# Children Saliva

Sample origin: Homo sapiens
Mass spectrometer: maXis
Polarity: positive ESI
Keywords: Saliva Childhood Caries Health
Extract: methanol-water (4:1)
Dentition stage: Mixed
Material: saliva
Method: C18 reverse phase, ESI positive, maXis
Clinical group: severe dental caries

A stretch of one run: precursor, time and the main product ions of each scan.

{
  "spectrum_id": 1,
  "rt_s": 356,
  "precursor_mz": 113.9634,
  "data": [[90.9478, 5], [113.9642, 100]]
}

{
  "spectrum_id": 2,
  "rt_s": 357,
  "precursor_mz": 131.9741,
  "data": [[88.0146, 24], [89.9063, 16], [90.9013, 46], [104.0060, 24], [112.0167, 55], [113.0619, 23], [113.9624, 100], [115.9679, 24], [118.9518, 20], [124.9702, 26], [126.9662, 40], [131.9749, 23]]
}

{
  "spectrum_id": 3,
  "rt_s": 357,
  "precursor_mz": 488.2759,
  "data": [[177.0867, 100], [207.0989, 93], [234.1636, 32], [243.0827, 29], [253.1431, 55], [269.1359, 40], [283.1577, 62], [313.1590, 37], [327.2658, 29], [359.2001, 87], [360.2336, 29], [382.2091, 32], [408.1191, 46], [410.7406, 28], [414.3237, 36], [426.1421, 35], [434.1021, 28], [436.9116, 42], [441.1909, 43], [446.9826, 32], [451.0004, 44], [469.3239, 28]]
}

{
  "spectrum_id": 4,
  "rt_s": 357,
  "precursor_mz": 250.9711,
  "data": [[95.0833, 24], [113.9605, 43], [115.9591, 100], [133.9699, 31], [134.9296, 17], [157.0128, 21], [161.0998, 16], [169.9946, 24], [180.9910, 21], [183.0016, 25], [199.0993, 24], [207.9632, 19], [210.0099, 15], [213.0216, 14], [227.9545, 43], [233.0053, 35], [245.9694, 52], [249.1071, 19]]
}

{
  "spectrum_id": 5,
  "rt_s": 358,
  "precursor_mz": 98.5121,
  "data": [[87.0040, 100], [88.0418, 3], [90.0060, 31], [96.0102, 24]]
}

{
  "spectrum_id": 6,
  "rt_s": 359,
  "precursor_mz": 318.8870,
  "data": [[162.8476, 29], [189.0209, 28], [197.8709, 28], [208.8387, 29], [215.8957, 29], [217.8675, 35], [226.8387, 48], [230.0448, 47], [230.8811, 26], [236.8344, 100], [249.0152, 27], [252.8438, 32], [254.8420, 71], [272.8507, 45], [272.8742, 45], [279.8609, 39], [295.8697, 64], [295.8970, 50], [296.1120, 31], [296.8167, 31], [296.8883, 40], [317.2157, 44]]
}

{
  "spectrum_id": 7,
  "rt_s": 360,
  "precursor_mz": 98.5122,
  "data": [[77.9989, 11], [79.0025, 13], [82.9975, 43], [86.0134, 16], [87.0042, 100], [89.0034, 15], [90.9467, 14], [96.0092, 18]]
}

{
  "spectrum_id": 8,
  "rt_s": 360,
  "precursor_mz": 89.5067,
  "data": [[77.9994, 38], [79.0151, 7], [81.9368, 5], [87.0047, 100], [88.0063, 10]]
}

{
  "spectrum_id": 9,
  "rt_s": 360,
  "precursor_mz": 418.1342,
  "data": [[144.9551, 25], [145.9615, 12], [167.9759, 10], [173.1127, 10], [175.1398, 10], [208.9218, 24], [226.9330, 42], [244.9365, 16], [249.9422, 12], [259.1395, 15], [295.1414, 13], [324.1837, 13], [377.1098, 75], [379.1095, 24], [394.1371, 10], [395.1185, 100], [396.1248, 13], [399.2943, 10], [413.1256, 81], [414.1267, 20], [415.1340, 12], [418.1333, 45]]
}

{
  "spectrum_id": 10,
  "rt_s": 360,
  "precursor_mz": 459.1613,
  "data": [[144.9564, 13], [167.9766, 13], [226.9305, 30], [244.9406, 18], [249.9482, 16], [259.1337, 11], [295.1342, 14], [313.1449, 24], [375.1160, 13], [377.1083, 80], [378.1145, 15], [379.1071, 10], [395.1208, 43], [396.1191, 14], [413.1310, 49], [414.1315, 14], [418.1344, 100], [419.1371, 14], [420.1370, 12], [436.1444, 35], [437.1462, 10], [459.1605, 18]]
}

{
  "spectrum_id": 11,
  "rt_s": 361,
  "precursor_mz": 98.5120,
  "data": [[77.9988, 27], [81.9474, 10], [82.9962, 24], [86.0049, 8], [87.0042, 100], [87.0419, 3], [88.0042, 9], [89.0056, 8], [90.0065, 21], [96.0088, 11]]
}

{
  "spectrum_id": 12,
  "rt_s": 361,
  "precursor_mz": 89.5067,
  "data": [[77.9982, 32], [82.9946, 15], [87.0033, 100], [88.0036, 8]]
}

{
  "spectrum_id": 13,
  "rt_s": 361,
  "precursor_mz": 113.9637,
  "data": [[100.9403, 4], [113.9632, 100]]
}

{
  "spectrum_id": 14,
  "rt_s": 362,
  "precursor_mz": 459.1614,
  "data": [[167.9749, 28], [168.9808, 28], [208.9165, 32], [226.9283, 43], [236.9219, 45], [244.9417, 28], [249.9449, 20], [259.1352, 21], [295.1337, 19], [313.1425, 29], [377.1103, 96], [378.1108, 20], [379.1061, 33], [395.1212, 100], [396.1221, 29], [413.1259, 79], [418.1367, 90], [419.1423, 20], [420.1373, 27], [421.1329, 19], [438.1487, 22], [459.1571, 17]]
}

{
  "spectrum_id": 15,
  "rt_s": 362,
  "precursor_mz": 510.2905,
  "data": [[96.0591, 11], [177.0891, 92], [178.0873, 12], [207.0993, 91], [239.1378, 10], [253.1398, 44], [273.0171, 9], [275.7587, 9], [277.2192, 9], [283.1500, 100], [284.1555, 12], [287.1327, 10], [301.1598, 16], [313.1647, 12], [315.1710, 9], [329.1937, 21], [339.2529, 10], [359.2025, 52], [375.1438, 10], [430.1721, 9], [438.3960, 12], [462.1544, 9]]
}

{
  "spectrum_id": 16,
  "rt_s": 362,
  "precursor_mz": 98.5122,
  "data": [[78.0005, 34], [87.0051, 100], [90.0081, 12], [90.9471, 9], [96.0080, 16], [97.0097, 13]]
}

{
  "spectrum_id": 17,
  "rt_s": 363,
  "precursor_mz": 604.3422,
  "data": [[132.1023, 8], [145.0035, 14], [175.0979, 9], [213.0141, 8], [246.8480, 7], [248.0767, 8], [273.3059, 9], [291.1932, 11], [305.0563, 16], [311.1700, 7], [313.1938, 13], [319.2315, 7], [331.0134, 8], [335.2209, 13], [336.9900, 7], [405.2258, 8], [473.2469, 14], [495.0009, 7], [501.2306, 7], [528.7380, 7], [587.0716, 7], [604.3406, 100]]
}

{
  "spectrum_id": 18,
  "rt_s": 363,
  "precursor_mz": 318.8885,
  "data": [[169.1886, 21], [192.8484, 22], [193.0822, 22], [195.8366, 25], [198.8553, 25], [212.0380, 25], [216.8531, 26], [236.7960, 22], [236.8328, 100], [238.8315, 39], [250.0712, 39], [252.8448, 25], [254.8497, 52], [272.8586, 39], [274.8589, 24], [293.8861, 32], [294.0299, 30], [295.8689, 50], [297.8652, 22], [299.2529, 36], [300.9073, 23], [317.2081, 23]]
}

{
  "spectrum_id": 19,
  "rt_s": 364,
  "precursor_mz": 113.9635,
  "data": [[85.9448, 3], [90.9503, 5], [100.9459, 3], [113.9635, 100]]
}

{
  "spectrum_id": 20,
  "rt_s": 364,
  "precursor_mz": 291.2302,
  "data": [[115.9629, 9], [133.9660, 7], [209.9452, 20], [216.8648, 3], [216.9506, 2], [227.9558, 5], [230.0748, 9], [233.9857, 10], [238.8964, 4], [239.1117, 11], [245.9638, 5], [249.2291, 8], [250.0273, 6], [268.9821, 11], [289.0617, 7], [289.1661, 10], [291.2290, 100]]
}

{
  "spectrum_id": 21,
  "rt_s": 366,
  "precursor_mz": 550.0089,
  "data": [[115.9594, 50], [133.9641, 19], [166.9397, 17], [228.9396, 13], [256.9728, 13], [265.1675, 11], [306.1602, 13], [337.2217, 14], [420.8638, 15], [483.4739, 17], [514.2134, 12], [517.9869, 19], [525.4238, 14], [526.0003, 13], [526.9951, 100], [527.4969, 31], [528.0269, 12], [528.9982, 15], [534.9974, 14], [538.5086, 31], [539.0021, 22], [550.0115, 15]]
}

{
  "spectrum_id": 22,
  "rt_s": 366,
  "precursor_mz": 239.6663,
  "data": [[123.9793, 44], [167.0741, 45], [189.9630, 32], [198.2195, 39], [201.8616, 31], [205.0078, 36], [205.1585, 23], [218.0896, 36], [218.1346, 100], [225.1451, 50]]
}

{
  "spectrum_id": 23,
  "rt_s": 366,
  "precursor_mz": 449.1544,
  "data": [[141.1261, 12], [184.0747, 15], [228.9918, 13], [237.1107, 15], [238.8219, 12], [273.2537, 13], [281.8026, 12], [337.0559, 22], [361.0184, 13], [367.1011, 28], [403.1320, 15], [408.1308, 31], [409.1247, 16], [414.0607, 12], [421.1502, 17], [424.8282, 16], [426.1386, 100], [427.1391, 33], [428.1414, 22], [444.1496, 65], [445.1510, 20], [449.1530, 20]]
}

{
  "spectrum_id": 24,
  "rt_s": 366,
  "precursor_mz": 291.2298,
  "data": [[102.9493, 6], [121.0141, 12], [133.9666, 14], [137.0057, 16], [143.1431, 13], [172.0150, 10], [173.8638, 16], [181.1600, 19], [209.9462, 11], [213.0052, 11], [214.8795, 12], [218.1687, 17], [221.0478, 21], [227.9545, 29], [239.1701, 9], [249.1813, 10], [251.1928, 3], [266.9640, 15], [291.2281, 100]]
}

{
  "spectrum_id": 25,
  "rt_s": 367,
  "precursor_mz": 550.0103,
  "data": [[91.0520, 8], [115.9618, 26], [248.9109, 9], [275.9289, 6], [305.2454, 7], [340.8612, 7], [374.7531, 6], [477.1084, 9], [479.1494, 8], [485.3743, 7], [490.1166, 6], [508.7562, 6], [518.5317, 10], [526.0101, 6], [526.9908, 100], [527.4994, 13], [527.9911, 19], [528.4990, 6], [529.9958, 7], [532.0964, 6], [538.5103, 20], [538.9961, 9]]
}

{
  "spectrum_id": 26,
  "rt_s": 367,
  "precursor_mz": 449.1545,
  "data": [[155.0167, 15], [162.9781, 12], [177.9777, 14], [205.0308, 12], [206.9238, 13], [241.0752, 12], [275.1253, 17], [297.0277, 12], [303.1685, 15], [318.7927, 15], [354.9975, 12], [367.1045, 36], [377.3321, 18], [383.1006, 24], [388.1752, 12], [406.1369, 11], [408.1331, 11], [421.1383, 14], [426.1415, 100], [427.1405, 16], [444.1530, 47], [445.1451, 26]]
}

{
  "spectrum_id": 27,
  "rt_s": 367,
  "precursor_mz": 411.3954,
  "data": [[157.1434, 8], [184.0693, 8], [184.9813, 7], [256.2621, 8], [256.9333, 13], [260.0609, 8], [263.9679, 7], [271.0274, 9], [273.0330, 8], [292.2244, 7], [310.1535, 7], [315.0913, 8], [322.0611, 10], [330.1713, 9], [340.7462, 9], [342.0254, 9], [343.1675, 8], [353.0187, 7], [368.8105, 10], [370.1629, 7], [377.0034, 8], [411.3932, 100]]
}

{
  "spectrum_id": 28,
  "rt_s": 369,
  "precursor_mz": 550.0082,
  "data": [[95.0083, 15], [115.9574, 25], [119.9551, 25], [150.0296, 15], [229.9201, 33], [245.0115, 14], [247.9875, 18], [293.2012, 16], [320.9186, 23], [344.1870, 14], [347.8218, 13], [347.9283, 13], [361.9313, 15], [467.7230, 15], [496.4861, 18], [500.8076, 21], [502.2527, 15], [527.0004, 100], [527.4954, 32], [528.0051, 14], [538.9987, 26], [539.5189, 15]]
}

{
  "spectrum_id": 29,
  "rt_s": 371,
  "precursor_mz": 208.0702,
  "data": [[97.9680, 19], [113.9673, 89], [115.9595, 95], [148.9699, 29], [156.9934, 47], [160.9891, 29], [164.9648, 88], [166.9770, 58], [167.9520, 18], [174.9642, 41], [176.9580, 50], [178.9966, 22], [180.9625, 27], [181.1029, 31], [194.9735, 100], [196.9863, 76], [198.9809, 34], [203.9738, 38]]
}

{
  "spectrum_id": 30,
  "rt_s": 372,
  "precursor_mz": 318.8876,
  "data": [[168.8932, 68], [183.1719, 61], [184.0767, 59], [191.0448, 71], [192.8400, 68], [230.0462, 65], [236.8290, 97], [237.8161, 92], [239.1296, 93], [257.1413, 52], [259.1108, 89], [264.1665, 100], [265.9088, 79], [272.8565, 97], [274.0378, 52], [277.0110, 59], [277.8665, 66], [282.8986, 86], [298.1691, 63], [301.1037, 59], [305.9990, 52], [311.1259, 52]]
}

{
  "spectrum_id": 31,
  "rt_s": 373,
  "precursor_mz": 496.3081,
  "data": [[89.0616, 11], [251.0680, 11], [252.0732, 10], [253.0889, 15], [254.0941, 24], [255.1032, 73], [256.1071, 9], [257.1567, 10], [271.0959, 14], [273.1118, 50], [274.1207, 13], [291.0737, 11], [291.1225, 54], [292.1238, 22], [296.1231, 21], [314.1386, 50], [399.0131, 10], [455.2787, 43], [473.2947, 100], [474.2968, 33], [475.3163, 14], [491.3112, 16]]
}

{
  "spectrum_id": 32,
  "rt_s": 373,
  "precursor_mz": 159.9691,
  "data": [[97.9684, 26], [113.9647, 50], [115.9829, 32], [119.9579, 8], [128.9486, 18], [131.9736, 21], [132.9713, 10], [133.9877, 35], [135.9622, 17], [141.9818, 5], [154.9595, 12], [155.9750, 16], [159.9696, 100]]
}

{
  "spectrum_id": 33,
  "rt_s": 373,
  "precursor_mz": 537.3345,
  "data": [[253.0885, 25], [254.0886, 9], [255.1031, 68], [256.1075, 16], [273.1138, 60], [274.1201, 17], [291.1243, 89], [296.1323, 30], [297.1334, 10], [309.1339, 13], [312.1491, 9], [314.1395, 72], [315.1447, 11], [316.1726, 9], [337.1559, 25], [455.2796, 25], [473.2907, 100], [474.2896, 36], [491.3029, 16], [496.3106, 37], [497.3113, 14], [537.3397, 12]]
}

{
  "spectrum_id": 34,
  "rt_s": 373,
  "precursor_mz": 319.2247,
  "data": [[137.0999, 29], [184.1450, 20], [192.8315, 14], [205.1523, 16], [208.8435, 18], [208.9639, 20], [235.1735, 19], [236.8347, 24], [254.8448, 21], [257.1421, 48], [263.8632, 17], [268.2675, 13], [274.8430, 29], [275.1499, 39], [277.8482, 26], [280.0110, 19], [293.1613, 18], [296.1505, 14], [297.0233, 21], [317.1251, 20], [317.2200, 28], [319.2236, 100]]
}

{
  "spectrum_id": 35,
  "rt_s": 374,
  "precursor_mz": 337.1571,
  "data": [[168.9919, 4], [191.0216, 4], [223.0403, 3], [245.0753, 4], [253.0889, 18], [255.1048, 36], [256.1045, 3], [271.0980, 13], [273.1150, 38], [274.1183, 7], [291.1235, 41], [292.1255, 10], [296.1322, 33], [297.1294, 4], [298.1276, 3], [309.1317, 13], [310.1321, 4], [314.1395, 100], [315.1454, 21], [316.1414, 6], [332.1417, 7], [337.1546, 18]]
}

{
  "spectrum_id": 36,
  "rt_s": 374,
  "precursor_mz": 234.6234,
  "data": [[113.9709, 11], [116.9609, 15], [121.1004, 12], [146.9723, 12], [150.9371, 9], [151.9401, 19], [156.9671, 11], [164.9854, 100], [171.9518, 12], [174.9810, 13], [179.1360, 10], [191.9530, 13], [192.9494, 9], [194.9394, 7], [199.1030, 14], [208.1059, 10], [214.1165, 11], [221.0554, 10], [223.1116, 22], [225.0721, 10], [225.1138, 10], [228.9368, 13]]
}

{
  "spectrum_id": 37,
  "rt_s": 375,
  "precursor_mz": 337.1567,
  "data": [[151.0963, 45], [155.0395, 37], [159.9653, 38], [160.9659, 29], [184.0762, 32], [187.1249, 32], [206.0178, 30], [214.7994, 28], [224.0417, 30], [235.1060, 35], [255.0945, 63], [260.0579, 26], [269.0853, 29], [281.0012, 26], [291.1606, 27], [292.1290, 32], [297.1349, 57], [314.1146, 48], [314.1446, 100], [315.1361, 27], [332.1560, 28], [333.1900, 40]]
}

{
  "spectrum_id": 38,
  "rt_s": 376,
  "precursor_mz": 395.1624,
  "data": [[215.1970, 7], [239.1083, 11], [241.1317, 14], [250.1334, 7], [253.1020, 8], [257.1234, 14], [259.1349, 40], [265.2741, 7], [278.1425, 7], [282.1458, 7], [299.2702, 7], [300.1618, 100], [301.1725, 9], [307.0869, 7], [307.1406, 10], [313.1556, 9], [323.1776, 9], [329.1863, 7], [331.8613, 7], [337.1830, 9], [354.1398, 7], [379.3105, 8]]
}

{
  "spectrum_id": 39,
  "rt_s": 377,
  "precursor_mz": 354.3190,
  "data": [[128.1146, 34], [131.0900, 34], [139.1149, 35], [153.1619, 33], [175.1508, 31], [183.0266, 48], [183.1781, 31], [258.1455, 34], [277.8645, 41], [280.2386, 31], [281.8819, 29], [283.2496, 33], [291.9236, 26], [295.8689, 26], [308.0364, 44], [313.1811, 48], [313.2965, 79], [315.0890, 41], [331.3048, 68], [331.8624, 28], [347.8823, 40], [354.3213, 100]]
}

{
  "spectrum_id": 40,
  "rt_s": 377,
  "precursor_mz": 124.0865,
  "data": [[102.9586, 17], [107.0615, 19], [114.9668, 33], [115.9674, 17], [124.0884, 100]]
}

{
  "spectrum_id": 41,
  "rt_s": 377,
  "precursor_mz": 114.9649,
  "data": [[90.9447, 62], [103.0064, 88], [114.9658, 100]]
}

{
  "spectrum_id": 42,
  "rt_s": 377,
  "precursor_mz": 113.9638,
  "data": [[90.9447, 2], [90.9626, 4], [100.9425, 7], [113.9640, 100]]
}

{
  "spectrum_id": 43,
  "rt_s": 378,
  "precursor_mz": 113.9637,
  "data": [[90.9473, 2], [91.9507, 3], [113.9633, 100]]
}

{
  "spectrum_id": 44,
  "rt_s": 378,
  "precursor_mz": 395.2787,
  "data": [[89.0634, 5], [156.1205, 4], [158.9774, 5], [180.9851, 5], [184.0718, 8], [234.2012, 4], [237.1697, 4], [258.1123, 4], [282.1517, 4], [300.1594, 10], [301.1729, 5], [303.2551, 6], [311.1712, 9], [335.1696, 4], [337.1779, 12], [337.2687, 4], [339.8033, 4], [355.1926, 17], [359.2541, 6], [371.2122, 4], [373.2057, 12], [395.2765, 100]]
}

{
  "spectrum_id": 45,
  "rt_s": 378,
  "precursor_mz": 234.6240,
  "data": [[109.1010, 59], [114.9626, 50], [138.9859, 53], [146.9705, 37], [151.9411, 69], [155.1415, 31], [156.9771, 42], [166.0051, 14], [174.9824, 27], [192.9608, 43], [207.0321, 29], [214.1130, 64], [220.0867, 10], [223.1190, 100], [229.0239, 20]]
}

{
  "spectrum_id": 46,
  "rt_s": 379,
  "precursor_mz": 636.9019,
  "data": [[89.0614, 46], [115.0734, 52], [131.0707, 62], [147.0852, 51], [165.0884, 43], [177.1098, 100], [207.0982, 73], [210.8441, 49], [220.1227, 48], [247.2045, 79], [349.1793, 74], [353.1838, 48], [378.2050, 62], [384.1588, 51], [401.1597, 47], [406.3134, 49], [441.2639, 47], [575.8153, 61], [595.3226, 53], [613.3502, 57], [634.4240, 82], [634.9207, 51]]
}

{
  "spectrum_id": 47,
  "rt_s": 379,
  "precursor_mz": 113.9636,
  "data": [[90.9460, 3], [99.9576, 3], [102.0095, 3], [113.9629, 100]]
}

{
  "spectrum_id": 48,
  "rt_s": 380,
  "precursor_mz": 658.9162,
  "data": [[131.0696, 39], [133.0828, 100], [166.0860, 53], [207.0961, 70], [232.1227, 55], [255.1893, 56], [267.1706, 40], [279.8360, 40], [291.2302, 68], [359.2112, 84], [362.2091, 40], [386.0326, 42], [396.8158, 51], [421.2001, 40], [453.1999, 50], [495.2474, 55], [558.0721, 50], [583.3003, 41], [627.3428, 45], [633.3514, 38], [647.9229, 41], [658.9190, 95]]
}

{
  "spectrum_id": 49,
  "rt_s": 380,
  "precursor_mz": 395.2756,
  "data": [[107.0840, 35], [179.0206, 33], [184.0708, 47], [191.0356, 31], [220.8680, 37], [257.1411, 26], [259.1314, 50], [291.1978, 44], [300.1678, 28], [311.1676, 46], [323.8200, 31], [337.1820, 67], [347.1862, 28], [347.2290, 28], [349.1689, 28], [353.1718, 61], [355.1930, 31], [362.1496, 29], [373.2163, 29], [382.0555, 27], [393.2589, 27], [395.2727, 100]]
}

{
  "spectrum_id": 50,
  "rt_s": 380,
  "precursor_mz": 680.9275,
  "data": [[102.0906, 40], [157.0836, 35], [177.1059, 33], [178.1157, 27], [185.0990, 40], [223.1559, 35], [225.1269, 40], [265.1979, 31], [271.1623, 28], [291.2316, 80], [329.1679, 35], [371.1511, 34], [377.2151, 35], [396.0751, 29], [495.2715, 28], [577.9546, 32], [607.3983, 29], [619.8464, 36], [656.3704, 34], [658.7142, 28], [672.4291, 28], [680.9299, 100]]
}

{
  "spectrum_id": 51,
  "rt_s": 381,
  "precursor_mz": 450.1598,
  "data": [[153.0023, 18], [156.9895, 14], [158.9926, 11], [178.9464, 13], [213.9578, 15], [233.0680, 12], [257.1195, 14], [284.9658, 16], [303.1596, 12], [329.1753, 62], [329.3071, 13], [347.1839, 100], [348.1958, 33], [361.1176, 13], [363.2666, 11], [370.2047, 30], [409.1360, 52], [410.1297, 19], [411.1304, 30], [427.0407, 12], [429.1443, 15], [440.7591, 11]]
}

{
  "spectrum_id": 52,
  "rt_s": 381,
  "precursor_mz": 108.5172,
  "data": [[88.5040, 13], [89.4739, 10], [89.5082, 13], [97.5149, 30], [98.5142, 100], [98.9624, 17], [99.9483, 22]]
}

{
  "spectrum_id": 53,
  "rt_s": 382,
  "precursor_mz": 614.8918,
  "data": [[147.0852, 60], [149.1039, 79], [174.8726, 100], [185.0822, 84], [188.0945, 83], [219.8589, 54], [253.1799, 50], [319.2407, 84], [357.8142, 73], [377.2222, 56], [411.1633, 50], [471.0147, 55], [490.8810, 54], [493.1165, 52], [495.1186, 68], [495.3038, 55], [497.0936, 84], [512.8877, 51], [523.3482, 50], [557.3484, 73], [592.0841, 57], [612.3040, 81]]
}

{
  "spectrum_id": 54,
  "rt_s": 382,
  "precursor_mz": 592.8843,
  "data": [[89.0599, 50], [121.0650, 40], [133.0868, 100], [169.0791, 41], [177.1085, 41], [232.1317, 50], [235.1409, 52], [260.9445, 70], [331.2421, 53], [342.1927, 41], [358.9687, 51], [362.8102, 57], [397.3122, 42], [405.0696, 49], [420.9917, 50], [480.9544, 43], [509.2690, 61], [544.7656, 44], [575.4178, 43], [579.0200, 46], [581.7792, 62], [590.4283, 69]]
}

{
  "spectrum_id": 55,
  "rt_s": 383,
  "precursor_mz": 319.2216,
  "data": [[100.9291, 11], [150.9311, 7], [167.9566, 24], [174.9520, 14], [192.8416, 9], [195.8781, 11], [200.0098, 11], [207.8638, 8], [212.8346, 9], [218.0071, 12], [233.0051, 8], [235.8410, 8], [236.8321, 9], [254.8480, 29], [256.8008, 9], [256.8498, 8], [271.2446, 12], [272.8712, 8], [277.8385, 9], [295.8621, 8], [297.8642, 9], [319.2262, 100]]
}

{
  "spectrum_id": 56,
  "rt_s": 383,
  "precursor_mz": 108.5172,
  "data": [[77.0013, 100], [87.0050, 79], [97.9536, 51], [99.0049, 21], [99.9481, 87]]
}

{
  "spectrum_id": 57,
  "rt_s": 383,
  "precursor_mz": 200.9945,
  "data": [[95.0824, 22], [116.9761, 22], [125.9653, 27], [128.9526, 17], [130.9673, 40], [132.9853, 28], [137.9636, 20], [144.9939, 25], [154.9114, 22], [155.0161, 33], [156.9311, 20], [158.9594, 46], [158.9825, 14], [159.9431, 34], [159.9736, 60], [159.9951, 17], [160.9648, 31], [174.9932, 23], [176.9563, 100], [177.9830, 38], [178.9712, 23], [182.9666, 16]]
}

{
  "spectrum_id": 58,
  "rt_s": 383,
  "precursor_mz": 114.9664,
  "data": [[90.9455, 99], [92.9489, 100], [97.0638, 60], [105.9327, 66], [114.9676, 45]]
}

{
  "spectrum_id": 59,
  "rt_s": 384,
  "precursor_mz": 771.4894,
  "data": [[133.0849, 11], [140.0284, 8], [141.9633, 8], [177.0834, 10], [323.1017, 12], [324.0209, 8], [347.8871, 9], [391.1519, 10], [402.1770, 8], [448.7592, 8], [463.2483, 11], [507.2773, 8], [511.9968, 12], [528.8073, 8], [603.1301, 8], [623.0483, 7], [683.9757, 8], [708.1287, 8], [748.0959, 8], [769.0133, 8], [769.7004, 10], [771.4820, 100]]
}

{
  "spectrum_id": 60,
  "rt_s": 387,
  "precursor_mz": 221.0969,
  "data": [[85.1002, 72], [113.9977, 53], [114.9296, 59], [114.9610, 23], [146.9169, 74], [150.9126, 69], [158.0244, 50], [159.9569, 61], [168.0075, 46], [168.9475, 100], [168.9684, 86], [178.9208, 19], [181.9414, 87], [205.0353, 54], [206.9166, 30], [208.9135, 58], [208.9580, 75], [210.1113, 69], [218.9666, 80]]
}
